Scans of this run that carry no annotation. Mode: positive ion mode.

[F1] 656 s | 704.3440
71.0847 8
105.0321 81
119.0841 11
121.0257 11
135.0798 11
163.0737 12
191.0674 8
197.1184 11
205.0864 9
211.1095 19
213.0872 18
213.1298 19
215.1062 8
223.1144 10
225.1265 30
239.1046 13
239.1405 13
241.1229 14
249.1311 9
253.1560 12
263.1411 9
267.1366 23
281.1513 56
283.1664 9
285.1456 13
291.1353 11
293.1499 9
299.1597 35
309.1467 60
311.1585 14
327.1562 100
328.1607 10
345.1647 16
431.1831 16
443.2325 12
519.2727 8

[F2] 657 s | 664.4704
79.0569 2
83.0514 2
91.0519 2
95.0848 3
107.0842 22
108.0876 2
109.0987 4
121.1010 3
125.0949 100
126.0995 6
133.1038 4
135.1139 2
143.1057 3
145.1031 2
147.1141 2
157.1053 4
159.1167 2
161.1081 2
161.1331 2
173.0954 2
173.1153 3
185.1309 4
194.0902 2
229.1420 77
230.1496 4
237.1686 2
239.1783 2
279.2336 2
293.1520 2
313.2708 41
313.3296 2
314.2712 4
425.3731 2
467.3688 33
468.3741 4
485.3792 5

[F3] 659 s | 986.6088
81.0696 5
93.0689 7
109.1005 10
121.1000 20
133.1004 8
135.1166 7
145.0482 6
147.1163 11
149.1312 6
159.1159 11
161.1310 10
163.0587 10
173.1299 8
229.1415 28
241.1924 9
243.2071 5
257.1875 7
259.2034 30
261.2180 21
275.1988 15
283.1516 5
331.2226 6
333.2404 53
334.2420 6
335.2563 100
336.2585 11
337.2721 6
349.2350 19
489.3543 27
490.3557 5
593.4514 12
609.4466 9
611.4630 65
612.4654 20
627.4595 9
986.6036 5

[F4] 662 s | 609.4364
107.0866 3
111.1152 4
127.0389 5
145.0985 3
147.1140 3
149.1292 2
151.1451 2
157.1005 8
159.1163 8
161.1319 3
171.1166 4
173.0421 4
173.1302 5
175.1082 2
191.0543 5
225.1629 3
229.1584 3
243.1685 2
243.1987 2
247.2377 2
253.1911 3
257.1873 3
271.2042 4
281.2245 2
295.2412 5
301.2851 2
317.2801 2
383.3620 10
393.3485 60
394.3517 10
411.3585 100
412.3653 21
429.3712 24
429.4180 2
430.3723 2
447.3806 4

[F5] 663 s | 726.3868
105.0323 16
121.0264 3
121.0642 4
163.0744 13
189.0911 6
191.0707 12
211.1089 5
221.1347 5
223.1091 4
229.0835 3
235.1481 6
239.1059 7
239.1434 6
249.1259 5
263.1427 20
267.1355 9
281.1507 34
282.1606 3
291.1353 44
292.1392 4
299.1567 3
309.1465 97
310.1514 11
327.1578 100
327.2072 5
328.1593 13
369.1666 9
385.1763 4
393.2044 8
407.2199 10
411.2152 7
413.1658 4
425.2289 5
431.1793 8
449.1929 15
533.2504 6

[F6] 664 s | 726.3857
105.0320 18
135.0798 4
163.0753 9
175.0752 4
187.0718 3
189.0887 4
191.0696 10
221.1306 4
223.1102 5
235.1441 4
239.1050 5
239.1412 5
241.1217 4
249.1257 5
253.1573 4
263.1423 17
267.1361 11
281.1523 33
282.1535 4
291.1355 42
292.1409 5
299.1627 5
309.1465 89
310.1509 10
327.1568 100
328.1600 12
369.1666 8
385.1788 3
393.2019 6
407.2201 10
411.2115 9
413.1709 5
425.2268 5
431.1826 6
449.1907 12
533.2458 5

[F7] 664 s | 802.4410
105.0331 73
109.1016 11
155.1450 11
171.1164 6
225.1264 9
227.1093 6
241.1177 8
255.1747 7
265.1595 30
269.1159 6
269.1555 6
283.1690 37
293.1496 64
301.1755 12
311.1630 100
312.1708 9
329.1693 22
353.1717 9
371.1827 18
372.1816 8
405.1967 10
415.1884 36
431.1976 6
433.1997 28
465.2964 11
475.2070 13
483.3053 22
493.2180 49
494.2251 6
535.2351 9
553.2313 6
665.3616 51
666.3649 6
725.3848 50
726.3879 11
767.3896 9

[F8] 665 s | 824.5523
93.0679 4
95.0845 4
107.0848 7
109.1011 6
121.0998 6
123.1158 4
145.0996 4
159.1148 4
171.1006 4
227.1258 14
229.1421 44
257.1909 6
261.2187 19
269.1731 8
275.1975 21
283.1899 4
309.2038 3
333.2389 5
335.2553 100
336.2569 18
349.2344 29
350.2456 4
351.2499 4
367.2458 5
489.3549 52
490.3626 9
505.3507 5
507.3623 13
529.3864 15
530.3880 4
609.4485 39
610.4476 10
627.4584 24
628.4620 7
771.4941 5
824.5492 4

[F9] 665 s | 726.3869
105.0320 14
135.0801 4
163.0744 7
175.0733 3
189.0896 3
191.0689 9
221.1305 3
223.1108 5
235.1454 4
239.1043 4
239.1409 4
241.1210 4
249.1254 5
253.1574 3
263.1414 16
267.1366 9
281.1517 30
282.1545 4
291.1359 33
292.1367 4
299.1634 3
309.1472 78
310.1516 9
327.1575 100
328.1605 11
351.1574 3
369.1670 8
385.1769 3
393.2038 7
407.2184 10
411.2158 8
413.1714 4
425.2302 5
431.1823 8
449.1944 12
533.2496 3

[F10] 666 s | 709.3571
85.0664 3
105.0318 25
105.0686 3
107.0843 4
135.0825 4
147.0750 3
163.0734 5
169.1218 7
175.0764 6
189.0903 5
195.1206 3
201.0914 4
223.1137 3
235.1472 4
239.1400 6
241.1183 6
253.1554 4
263.1416 13
267.1377 10
281.1532 24
282.1600 5
291.1352 12
299.1624 4
309.1447 48
310.1491 5
327.1556 100
327.2051 3
328.1590 13
369.1721 8
387.1805 3
411.2082 7
425.2230 3
431.1833 8
449.1971 6
533.2629 4
575.2655 4

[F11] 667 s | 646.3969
107.0846 2
123.0783 3
137.0940 3
159.0806 2
163.0764 2
171.0756 2
185.0957 2
187.1097 3
193.0869 5
211.1114 4
229.1190 2
239.1436 6
241.1159 3
249.1561 2
253.1184 4
265.1620 5
267.1721 9
275.1401 9
277.1540 4
278.1448 2
283.1709 3
285.1906 3
293.1498 84
294.1541 13
295.1662 17
296.1690 2
311.1621 33
312.1689 6
313.1772 12
314.1746 2
335.1668 3
353.1726 100
354.1765 11
371.1841 6
413.2004 2
431.2012 3

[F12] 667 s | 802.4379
105.0333 22
109.0998 12
155.1409 8
171.1176 7
223.1459 5
251.1396 5
265.1579 26
283.1672 30
293.1513 48
301.1761 7
311.1620 100
312.1695 8
325.1763 8
329.1732 31
343.1851 14
353.1701 23
371.1811 44
372.1852 6
389.1929 6
413.1933 9
415.1903 8
431.2044 38
433.1982 7
465.2934 7
475.2103 6
483.3069 17
493.2116 10
543.3307 9
603.3476 51
604.3527 9
663.3740 10
665.3617 12
707.3697 7
725.3852 33
726.3839 9
767.3979 9

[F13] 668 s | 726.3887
105.0321 11
135.0794 3
163.0748 6
175.0727 2
189.0892 4
191.0688 7
221.1312 3
223.1098 3
235.1466 3
239.1037 4
239.1418 4
241.1197 3
249.1270 4
253.1566 3
263.1411 13
267.1365 8
281.1520 24
282.1539 3
291.1362 28
292.1388 3
299.1618 3
309.1473 75
310.1500 8
327.1582 100
328.1597 10
369.1666 8
385.1771 3
387.1766 3
393.2025 6
407.2183 8
411.2132 7
413.1699 4
425.2296 5
431.1819 7
449.1927 11
533.2509 4

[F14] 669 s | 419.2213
105.0329 70
109.1021 4
159.0792 21
161.0549 4
161.0918 5
173.0948 6
185.0958 4
187.0773 4
195.1142 5
197.0950 5
199.1081 5
201.0889 9
203.1061 4
209.1321 14
213.1236 5
215.1048 47
223.1078 4
227.1049 8
229.1198 4
237.1205 4
239.1392 5
241.1211 21
251.1800 10
255.1354 5
255.1714 5
261.1597 5
269.1863 40
270.1942 5
279.1737 31
280.1760 7
297.1822 100
298.1838 16
373.2116 4
401.2064 14
401.2966 6
419.2200 11

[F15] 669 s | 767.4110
105.0321 5
111.0757 5
131.0842 5
135.1196 8
135.9699 5
147.1151 9
152.0787 5
157.1183 5
159.1105 6
167.1021 6
183.1180 9
187.1208 6
201.1643 5
227.1637 8
253.1129 5
261.2240 8
267.1353 10
270.8848 5
277.1302 5
277.1600 5
292.1439 5
293.1531 17
293.2064 8
301.1686 5
305.2361 5
311.1674 32
313.2729 5
335.2523 8
353.1844 15
354.1733 7
371.1877 6
431.1953 9
569.4009 7
571.4368 10
613.1453 5
767.4061 100

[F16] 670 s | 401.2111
105.0324 100
107.0868 4
109.1032 2
119.0865 3
123.1171 3
149.0906 3
151.0736 6
161.1292 5
165.0888 12
171.0775 3
173.0926 3
177.0924 4
195.1216 4
197.1224 3
201.1616 2
205.1192 3
209.0926 2
209.1281 2
211.1164 11
223.1122 6
223.1479 2
233.1443 3
237.1219 8
251.1782 21
261.1607 6
279.1717 48
280.1757 8
306.1231 3
319.1338 3
333.1442 7
359.1696 3
373.2162 4
373.2623 3
383.2010 3
383.3183 4
401.2075 51

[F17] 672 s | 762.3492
71.0860 4
105.0331 67
107.0843 4
121.0268 82
135.0806 4
163.0761 4
175.0729 4
191.0679 9
211.1077 4
219.1071 4
221.1326 7
223.1138 9
225.0538 24
235.1462 7
239.1073 6
239.1409 5
249.1216 5
263.1390 20
267.1365 13
281.1497 36
282.1536 5
291.1335 31
292.1407 7
309.1444 100
310.1497 15
327.1564 58
328.1588 6
369.1738 12
407.2138 8
413.1696 10
425.2269 8
429.1655 4
431.1840 10
447.1766 7
465.1878 7
569.2104 5

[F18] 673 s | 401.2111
95.0852 1
105.0329 100
105.0686 1
106.0367 4
151.0778 4
161.1320 2
171.0776 2
175.1482 2
185.0955 3
195.1150 2
197.0925 3
197.1339 1
201.0912 3
209.0977 1
209.1300 2
211.1103 7
223.1126 7
223.1450 2
227.0997 1
237.1251 6
246.1364 3
251.1783 19
252.1777 2
261.1622 6
264.1476 2
279.1713 41
280.1781 5
307.1302 2
319.1321 2
331.1276 3
332.1352 2
333.1430 4
359.1583 3
373.2110 4
383.2082 1
401.2083 44

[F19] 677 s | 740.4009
71.0859 6
99.0805 3
105.0328 18
147.0779 3
157.0632 20
175.0728 7
195.1156 8
197.0926 4
211.1071 4
213.1294 3
217.0830 3
223.1079 3
235.1090 4
235.1439 4
239.1051 5
253.1580 6
263.1406 14
267.1316 3
279.1330 5
281.1499 36
282.1542 6
291.1345 23
292.1360 4
309.1458 100
310.1463 10
327.1551 19
328.1608 3
351.1535 3
369.1644 5
375.1905 3
403.1909 3
407.2156 11
413.1725 9
425.2309 8
431.1800 11
547.2595 4

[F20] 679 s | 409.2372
71.0858 22
99.0790 7
109.0631 5
159.0810 7
195.0923 4
195.1114 10
197.1315 9
209.1401 5
215.1819 5
217.0990 4
223.1082 23
225.0900 7
225.1210 10
226.1399 5
241.1236 7
243.1556 4
245.2306 4
247.1465 5
250.1272 5
251.0388 24
251.1399 21
264.1064 5
265.1488 19
266.1626 9
267.7854 4
275.1386 13
283.1676 12
293.1524 100
294.1562 17
295.1307 6
311.1621 94
312.1647 8
381.2398 25
382.2350 5
391.2148 15
409.2410 35

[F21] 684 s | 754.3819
105.0320 21
149.0956 9
157.0642 16
175.0713 4
195.1170 9
197.0924 3
217.0865 6
223.1118 3
239.1049 11
245.1153 8
249.1257 3
263.1436 17
265.1194 3
267.1386 6
281.1508 14
282.1439 3
291.1342 33
292.1380 4
293.1159 3
309.1458 100
310.1497 13
327.1551 15
333.1858 4
351.1572 12
351.1986 3
369.1703 8
370.1737 3
379.1853 14
379.2390 3
397.1972 4
413.1735 5
431.1832 14
473.1931 5
473.2391 3
501.2275 3
611.4197 3

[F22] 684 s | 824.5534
107.0835 3
133.1002 4
135.1162 3
147.1148 3
149.1309 5
159.1147 4
173.1294 3
195.1376 4
227.1242 3
229.1427 12
255.1582 12
257.1897 5
261.2192 12
267.1564 4
269.1723 43
275.1986 19
283.1891 4
309.2037 5
335.2559 100
336.2581 13
349.2348 36
367.2445 8
489.3524 10
515.3684 15
516.3740 4
529.3870 78
530.3890 16
543.3987 6
547.3951 6
569.4159 13
609.4476 31
610.4509 7
627.4586 24
628.4595 7
771.4948 4
824.5497 4

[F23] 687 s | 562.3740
95.0853 4
137.0961 7
139.1087 13
163.0727 4
163.1105 9
171.1178 6
175.0738 8
177.0857 4
179.1029 6
185.0958 5
191.1055 9
207.1208 6
217.1170 10
225.1260 14
227.1050 5
235.1079 5
235.1506 4
237.1222 8
239.1058 12
249.1632 14
253.1195 14
267.1710 22
273.1461 6
277.1556 15
278.1534 4
285.1823 9
295.1662 100
296.1719 7
313.1765 88
313.2649 5
314.1815 12
331.1878 5
383.2541 7
411.2506 20
429.2590 6
545.3412 8

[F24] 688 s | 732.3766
105.0326 17
127.1127 3
135.0782 4
145.0631 3
159.0798 3
161.0963 3
163.0740 10
175.0701 3
187.0761 3
189.0910 3
191.0680 6
211.1113 3
213.1271 3
221.1276 3
223.1085 4
239.1084 3
239.1434 4
241.1227 4
253.1578 3
259.1283 4
263.1416 9
267.1333 9
281.1530 23
285.1461 4
291.1366 13
299.1594 6
309.1462 40
310.1485 6
327.1563 100
328.1604 11
345.1732 6
413.1733 4
431.1765 5
449.1962 3
453.2614 5
575.2984 5

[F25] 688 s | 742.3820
121.0284 40
135.0784 4
163.0729 11
175.0775 4
187.0726 5
191.0703 8
205.0855 16
211.1096 4
221.1343 4
223.1062 4
229.0893 4
239.1411 6
241.1155 4
249.1306 4
253.1577 6
263.1421 16
267.1360 10
281.1520 34
282.1595 5
283.1706 4
291.1386 37
299.1617 4
309.1456 84
310.1505 14
327.1580 100
328.1587 16
369.1682 7
387.1767 5
393.1994 5
407.2181 6
411.2198 4
425.2278 9
429.1723 5
447.1760 8
465.1872 14
549.2398 6

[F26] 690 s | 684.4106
105.0331 12
129.0686 11
135.0821 6
143.0827 5
145.0638 4
147.0805 31
153.0909 11
157.0607 7
159.0813 7
163.0740 13
175.0751 22
183.1746 5
189.0914 4
191.0670 7
193.0836 8
195.1159 21
201.1262 9
211.1107 6
213.1255 47
223.1098 7
239.1393 8
253.1580 6
263.1382 12
279.1347 5
281.1501 36
291.1345 16
297.1469 11
299.1645 7
309.1469 59
310.1500 7
327.1572 100
328.1617 9
345.1671 14
413.1693 6
509.3276 6
527.3329 7

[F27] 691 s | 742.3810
105.0333 12
107.0832 5
121.0280 33
135.1159 4
147.1133 4
163.0732 7
175.0706 4
191.0702 9
205.0854 6
211.1099 5
229.0884 5
239.1059 4
239.1395 6
259.1315 4
263.1423 11
267.1369 5
267.1614 4
281.1550 30
282.1585 7
285.1503 4
287.0525 20
288.0607 4
291.1333 25
292.1453 6
309.1456 90
310.1527 18
327.1583 100
328.1597 20
369.1637 12
407.2191 9
408.2253 5
425.2272 4
447.1739 7
465.1905 18
531.2366 4
544.3937 7

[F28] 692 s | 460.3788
95.0852 3
109.1014 3
125.0962 4
135.1154 3
143.1065 8
145.1011 2
161.1299 2
175.1438 3
187.1496 2
191.1776 4
193.1584 3
201.1623 9
203.1794 3
205.1571 6
205.1899 2
207.1730 4
217.1936 3
219.1740 4
233.1863 5
235.2063 2
237.1838 4
251.2010 3
283.2394 7
301.2508 7
315.2653 3
325.2476 8
343.2596 21
344.2632 4
361.2723 6
407.3303 10
425.3395 57
426.3407 11
442.3680 2
443.3498 34
444.3517 7
460.3763 100

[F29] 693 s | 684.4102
105.0330 11
129.0690 8
131.0839 4
135.0786 5
147.0789 22
153.0898 7
157.0625 6
159.0793 7
163.0739 12
175.0733 16
183.1719 6
187.1103 4
191.0699 9
193.0850 10
195.1161 18
201.1255 7
211.1101 6
213.1265 52
223.1106 7
241.1176 4
253.1581 4
263.1418 17
267.1377 6
279.1363 4
281.1524 26
291.1364 19
297.1498 7
299.1631 10
309.1467 57
310.1530 7
327.1570 100
328.1592 9
345.1674 16
413.1696 5
509.3246 9
527.3290 5

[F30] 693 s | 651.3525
71.0860 4
105.0339 24
119.0855 4
159.0784 6
197.1294 6
211.1112 19
213.1247 6
215.1045 6
223.1088 9
223.1458 5
225.1244 5
227.1063 5
229.1206 9
231.1007 8
235.1073 4
237.1622 7
241.1193 12
247.1466 9
251.1397 9
253.1169 4
265.1571 49
266.1619 5
269.1157 8
269.1513 14
275.1427 13
283.1664 28
293.1515 100
294.1583 13
311.1618 93
312.1648 8
315.1524 5
329.1738 13
395.2214 8
409.2329 16
427.2473 7
651.3578 7

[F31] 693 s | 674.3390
105.0338 13
106.0377 4
145.0240 11
161.0951 4
197.1317 5
229.0818 29
230.0862 4
243.0977 7
267.1651 6
268.1753 7
277.1565 5
293.1461 5
295.1679 9
296.1721 9
313.2717 5
333.1456 21
334.1466 6
351.1562 82
352.1588 26
418.2094 4
435.2144 28
436.2175 10
449.2256 13
450.2282 6
453.2211 8
455.1799 12
456.1888 5
467.2383 21
468.2385 12
551.2988 5
557.2487 81
558.2521 62
559.2584 9
571.2634 14
572.2653 13
674.3358 100

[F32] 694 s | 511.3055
71.0872 14
85.0628 6
99.0790 5
121.1012 2
135.1173 4
159.0808 5
196.1194 2
217.0891 3
223.1096 8
225.1257 3
225.1569 3
237.1288 2
237.1628 15
241.1201 5
247.1488 12
249.1606 4
250.1343 2
265.1570 87
266.1609 5
269.1154 10
269.1536 5
275.1411 12
278.1327 3
283.1672 19
293.1528 100
294.1544 9
311.1625 70
312.1675 12
329.1796 2
349.2124 4
367.2024 5
377.2049 6
391.2240 9
392.2204 2
395.2166 12
409.2372 14

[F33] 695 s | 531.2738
71.0868 11
99.0807 8
105.0353 37
159.0794 5
195.1190 6
199.1076 6
211.1124 7
213.0736 10
217.0872 5
223.1085 14
223.1469 7
225.1244 7
235.1100 5
237.1249 8
237.1596 15
241.1207 5
247.1465 9
249.1685 5
251.1394 8
265.1579 92
266.1612 7
269.1091 9
275.1446 12
283.1696 21
293.1506 100
293.1959 5
294.1586 11
311.1625 41
312.1653 9
367.1864 10
387.1911 13
397.1742 5
409.2410 17
415.1891 24
433.1974 9
531.2774 18

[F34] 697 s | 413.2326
85.0666 13
109.1001 11
119.0854 8
133.1000 9
136.1184 9
149.0953 8
155.1100 8
163.0735 16
165.0895 33
182.1171 9
191.0670 12
195.1183 13
197.1288 20
207.1025 16
210.1119 75
214.1348 11
223.1104 14
223.1499 11
228.1196 55
229.1230 13
241.1194 19
251.1484 17
255.1791 15
265.1566 52
266.1736 52
269.1151 10
269.1489 20
283.1707 65
284.1793 26
293.1499 66
294.1495 13
311.1640 100
312.1673 19
329.1690 33
395.2131 19
395.3864 14

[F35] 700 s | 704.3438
105.0330 46
119.0838 9
121.0278 88
131.0835 7
133.1009 7
135.0799 6
147.0792 8
159.0785 17
163.0745 12
165.0917 10
175.0753 6
189.0906 7
191.0722 14
193.0869 6
197.1311 7
219.1002 8
223.1143 6
223.1455 10
225.0556 10
225.1240 8
237.1600 6
241.1186 6
251.1378 9
265.1559 36
269.1544 12
283.1668 28
293.1506 67
294.1546 8
311.1624 100
312.1661 11
329.1704 29
387.1931 6
409.2380 6
415.1862 6
433.1985 8
553.2224 8

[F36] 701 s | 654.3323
147.1168 1
283.1712 1
349.1986 2
393.0818 1
525.1790 1
581.2401 18
581.3265 1
582.2471 3
637.3030 100
638.3071 20

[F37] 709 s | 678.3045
105.0332 42
119.0838 3
121.1012 4
147.1161 4
159.0764 4
159.1180 3
169.1018 3
171.0796 4
171.1168 6
183.1195 5
195.1187 3
197.1374 3
199.1095 4
209.1324 3
211.1121 6
213.0898 3
221.1339 4
225.1274 6
237.1261 9
249.1626 7
253.1232 8
259.2026 5
267.1735 28
277.1584 23
295.1683 100
295.2081 6
296.1693 12
333.2419 11
335.1284 3
389.2121 3
399.1926 16
417.2051 25
418.2145 4
539.2390 4
567.3971 3
609.4543 14

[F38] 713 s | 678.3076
105.0334 31
159.0804 5
173.0959 2
183.0790 2
185.0950 2
187.0747 2
197.1315 2
199.1118 2
207.1154 2
211.1118 6
211.1473 2
213.1273 4
225.1276 5
227.1077 2
227.1432 2
237.1254 4
239.1426 2
239.1775 3
249.1629 11
253.1223 6
253.1573 2
267.1739 19
268.1755 2
277.1580 19
278.1617 2
295.1692 100
296.1713 12
313.1791 5
375.1577 3
389.2104 2
399.1944 9
400.1969 2
417.2059 28
418.2084 4
539.2427 7
540.2419 2

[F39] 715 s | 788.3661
105.0329 100
106.0363 4
157.0638 25
171.0786 4
175.0742 12
185.0968 4
195.1160 14
217.0848 7
227.1048 4
235.1109 5
235.1483 4
239.1080 21
263.1423 22
267.1360 5
277.1071 6
279.1016 12
279.1367 4
281.1523 29
291.1368 52
292.1417 5
309.1480 89
310.1493 11
321.1089 4
327.1566 12
351.1587 15
367.1695 4
369.1685 8
385.1849 5
403.1888 5
407.2253 4
413.1735 43
414.1772 7
431.1831 31
473.1935 13
535.2112 5
595.2314 14

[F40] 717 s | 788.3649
105.0333 100
157.0647 23
175.0748 10
185.0950 5
195.1165 11
217.0855 12
235.1115 5
235.1477 4
239.1057 21
263.1431 19
267.1373 5
277.1071 6
279.1000 13
279.1337 6
281.1518 23
291.1375 51
292.1383 6
309.1479 91
310.1518 9
321.1124 4
327.1579 12
351.1581 16
367.1687 4
369.1703 10
385.1781 8
395.1650 5
403.1913 5
407.2209 5
413.1744 50
414.1775 8
431.1838 35
432.1869 6
473.1932 19
535.2137 5
595.2324 15
655.2516 5

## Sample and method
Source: Euphorbia cyparissias
MS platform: Maxis II q-TOF
Preparation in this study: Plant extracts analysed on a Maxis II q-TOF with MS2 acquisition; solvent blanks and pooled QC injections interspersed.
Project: Various plant parts
Keywords: Euphorbia, LC-MS
